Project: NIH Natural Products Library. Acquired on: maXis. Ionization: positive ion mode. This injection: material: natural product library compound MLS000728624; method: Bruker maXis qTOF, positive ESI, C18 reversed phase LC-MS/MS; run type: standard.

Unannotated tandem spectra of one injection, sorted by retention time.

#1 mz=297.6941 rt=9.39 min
{"peaks": {"140.9138": 1000, "216.9870": 796, "162.9734": 753, "144.9638": 677, "256.9358": 634, "260.8105": 581, "118.0083": 548, "158.9331": 538, "218.8906": 538, "146.0831": 516, "160.9244": 505, "121.9673": 495, "261.1738": 462, "126.9540": 452, "176.9445": 452, "220.9803": 452, "151.0439": 441, "201.0147": 441, "234.9886": 441, "234.9276": 419, "257.0060": 409, "194.9464": 398, "220.0228": 398, "148.0018": 387, "235.9965": 355, "199.9776": 344, "192.0533": 333, "208.9474": 333, "177.9493": 312, "232.8122": 312, "253.0078": 312, "197.9087": 290, "207.9589": 280, "212.8696": 258, "173.8631": 226, "263.8729": 226}}

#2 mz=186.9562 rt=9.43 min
{"peaks": {"98.9615": 1000, "128.9618": 663, "128.0623": 652, "103.9602": 630, "130.9506": 587, "100.9585": 500, "129.9408": 500, "140.9621": 478, "170.0863": 467, "118.9221": 457, "97.9524": 446, "116.9817": 446, "126.9685": 424, "116.9623": 370, "101.9678": 337, "170.9731": 326, "118.9672": 304, "173.1242": 283}}

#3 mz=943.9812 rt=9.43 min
{"peaks": {"782.0986": 1000, "252.0406": 657, "107.9704": 572, "430.8207": 557, "929.0908": 557, "690.2401": 528, "548.8314": 486, "764.6531": 486, "467.0886": 472, "760.2347": 472, "306.9102": 443, "430.2756": 428, "591.2582": 400, "504.5939": 386, "510.6790": 371, "300.9217": 357, "537.3752": 357, "286.9057": 343, "659.7498": 329, "783.4628": 243, "760.6902": 214, "293.9265": 171, "301.1910": 171, "905.3074": 171, "792.0093": 143, "180.0720": 71, "887.5739": 71}}

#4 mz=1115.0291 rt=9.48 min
{"peaks": {"194.0342": 1000, "196.0333": 653, "1056.9149": 172, "851.4871": 159, "176.0218": 147, "148.8652": 144, "528.7218": 144, "537.3835": 141, "151.9995": 137, "871.5178": 134, "980.7282": 134, "888.5866": 131, "941.2197": 131, "248.1248": 125, "193.9835": 119, "795.5294": 116, "187.0745": 109, "192.0148": 109, "197.0419": 106, "751.5441": 100, "882.6697": 88, "912.4941": 88, "1111.9974": 84, "158.9778": 78, "369.8951": 78, "580.4329": 78, "798.0125": 75, "886.6061": 72, "710.6813": 66, "190.8445": 59, "986.4957": 47, "520.5436": 41, "944.0000": 22}}

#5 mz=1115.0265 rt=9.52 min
{"peaks": {"194.0359": 1000, "196.0318": 587, "176.0220": 219, "119.0573": 162, "195.0305": 135, "150.9733": 132, "761.6012": 129, "944.4290": 129, "132.9619": 126, "147.9948": 126, "838.5171": 126, "193.9866": 117, "722.0121": 114, "174.0104": 102, "109.9294": 93, "158.8952": 93, "178.0213": 93, "188.0150": 93, "825.0397": 90, "609.7269": 87, "619.5211": 87, "181.9517": 81, "691.6888": 81, "945.0040": 81, "176.1831": 78, "200.9812": 75, "177.0586": 30, "1059.5704": 30}}

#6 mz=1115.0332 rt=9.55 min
{"peaks": {"194.0355": 1000, "196.0336": 277, "176.0260": 99, "194.0059": 93, "884.4042": 87, "195.0386": 85, "872.0067": 85, "206.0322": 83, "197.0378": 77, "193.9588": 75, "847.0454": 75, "792.7878": 73, "482.7674": 72, "211.9940": 62, "132.1027": 60, "184.0275": 60, "371.0909": 56, "390.8546": 56, "100.1312": 52, "586.8333": 50, "195.9541": 46, "192.0178": 43, "873.4883": 39, "399.8972": 31, "164.0213": 29, "194.1556": 27, "399.1095": 27, "401.2156": 21, "429.8462": 21, "208.1373": 19, "985.5221": 19, "872.3535": 15}}

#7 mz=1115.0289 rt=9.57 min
{"peaks": {"194.0346": 1000, "196.0334": 701, "131.9700": 160, "195.0411": 146, "379.8214": 146, "398.8507": 146, "178.0212": 143, "830.5020": 143, "193.0864": 139, "797.6642": 139, "941.0735": 136, "152.0413": 129, "176.0272": 129, "630.6319": 126, "170.9183": 122, "108.8510": 119, "860.2853": 119, "193.0118": 116, "628.9337": 116, "185.8190": 112, "204.0245": 112, "212.0011": 105, "174.9699": 102, "943.4929": 99, "151.8107": 95, "175.0752": 95, "934.6312": 78, "884.4388": 61, "883.4921": 54, "194.0778": 41, "266.7032": 17, "677.0010": 17}}

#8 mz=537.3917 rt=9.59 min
{"peaks": {"537.3984": 1000, "424.3794": 420, "369.2180": 406, "348.3168": 391, "496.1169": 384, "156.0678": 377, "452.7340": 355, "533.2164": 341, "97.0307": 319, "432.9586": 319, "141.9680": 312, "460.2397": 312, "424.9330": 290, "433.7623": 290, "466.1981": 283, "372.1801": 275, "366.7517": 268, "348.7218": 225, "211.9793": 217, "223.0773": 217, "358.3352": 217, "246.0039": 210, "357.1682": 210, "456.1881": 203, "329.1862": 188, "430.7664": 181, "411.0338": 167, "496.1479": 123, "176.9570": 101, "236.9547": 94, "280.1494": 36, "401.3010": 36}}

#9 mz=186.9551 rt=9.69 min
{"peaks": {"97.9705": 1000, "119.9687": 436, "141.9512": 395, "117.9305": 379, "98.9693": 355, "147.1435": 331, "166.0151": 314, "131.9789": 306, "108.9610": 290, "128.9547": 290, "110.9582": 282, "115.9697": 282, "118.9420": 266, "100.9572": 234, "112.9694": 194}}

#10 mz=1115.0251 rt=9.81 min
{"peaks": {"194.0360": 1000, "196.0321": 292, "146.9796": 201, "211.9997": 190, "133.9833": 180, "192.0272": 172, "195.0385": 169, "633.6447": 162, "626.5754": 158, "177.0216": 155, "189.9933": 155, "115.8649": 151, "204.0216": 148, "914.1852": 148, "213.0995": 144, "951.3961": 144, "903.5950": 137, "123.1617": 134, "107.9724": 130, "197.0337": 127, "229.0743": 127, "563.8149": 127, "188.0614": 123, "389.3528": 123, "912.6573": 123, "1052.5789": 123, "734.6235": 120, "970.6457": 120, "158.9780": 109, "198.1275": 109, "213.0530": 109, "475.4312": 109, "903.4992": 106, "1048.9144": 99, "752.5819": 95, "806.5481": 92}}

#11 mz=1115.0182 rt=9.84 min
{"peaks": {"194.0336": 1000, "196.0326": 860, "871.5234": 488, "184.8435": 372, "192.0150": 320, "1089.4678": 285, "196.0663": 262, "165.1675": 233, "193.9779": 233, "199.0444": 233, "178.0264": 215, "550.7670": 215, "211.9908": 209, "176.0086": 203, "809.2228": 203, "193.9141": 198, "195.0381": 198, "782.8209": 186, "196.1655": 174, "363.2912": 169, "194.0069": 163, "426.7933": 163, "206.0319": 157, "633.0178": 145, "922.0660": 145, "195.8841": 105, "518.4659": 105, "221.9905": 87, "1000.8057": 81, "879.6682": 52, "519.9943": 47, "563.9324": 29, "676.2758": 29, "1042.6315": 29}}

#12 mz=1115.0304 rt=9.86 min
{"peaks": {"194.0356": 1000, "196.0385": 788, "178.0316": 216, "168.8377": 212, "107.9640": 188, "195.0910": 184, "697.7098": 180, "158.9752": 176, "840.0553": 172, "883.4557": 172, "913.9371": 172, "937.0048": 156, "223.9846": 152, "560.8172": 152, "169.1663": 148, "195.0393": 144, "727.6909": 136, "902.4990": 136, "151.0170": 132, "1065.4724": 124, "900.6166": 116, "1024.8549": 116, "944.5193": 104, "201.9471": 76, "194.1858": 72, "931.4994": 72, "941.8910": 72, "885.7288": 68, "1105.3236": 64, "930.6795": 60, "196.9691": 48, "195.9537": 40}}

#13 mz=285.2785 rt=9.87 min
{"peaks": {"216.9310": 1000, "146.9722": 578, "236.9055": 578, "152.9013": 567, "192.9065": 444, "283.1418": 433, "228.8752": 367, "133.9227": 355, "244.9341": 333, "279.8494": 322, "217.2037": 311, "244.8531": 300, "169.9593": 289, "218.9407": 289, "237.8837": 289, "182.9434": 256, "229.9846": 133, "156.0776": 122}}

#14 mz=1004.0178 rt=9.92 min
{"peaks": {"943.9774": 1000, "365.4226": 638, "801.0911": 500, "944.1592": 436, "948.9721": 415, "718.5504": 404, "750.5953": 383, "829.8137": 383, "945.0156": 340, "835.5798": 330, "894.5771": 330, "926.5925": 330, "737.5659": 319, "794.7103": 309, "745.7665": 298, "472.4413": 277, "821.4872": 245, "791.3866": 234, "689.5909": 213, "731.5999": 213, "946.0927": 181, "946.5335": 117, "952.1568": 53}}

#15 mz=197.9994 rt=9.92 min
{"peaks": {"138.9539": 1000, "130.9681": 750, "117.9341": 520, "126.0923": 510, "181.0827": 510, "135.9713": 470, "135.9504": 460, "97.9720": 450, "129.0686": 430, "156.9724": 410, "119.0854": 400, "120.9453": 400, "133.0995": 390, "116.9837": 340, "146.9626": 340, "112.9607": 300, "128.9488": 270, "174.9778": 190}}
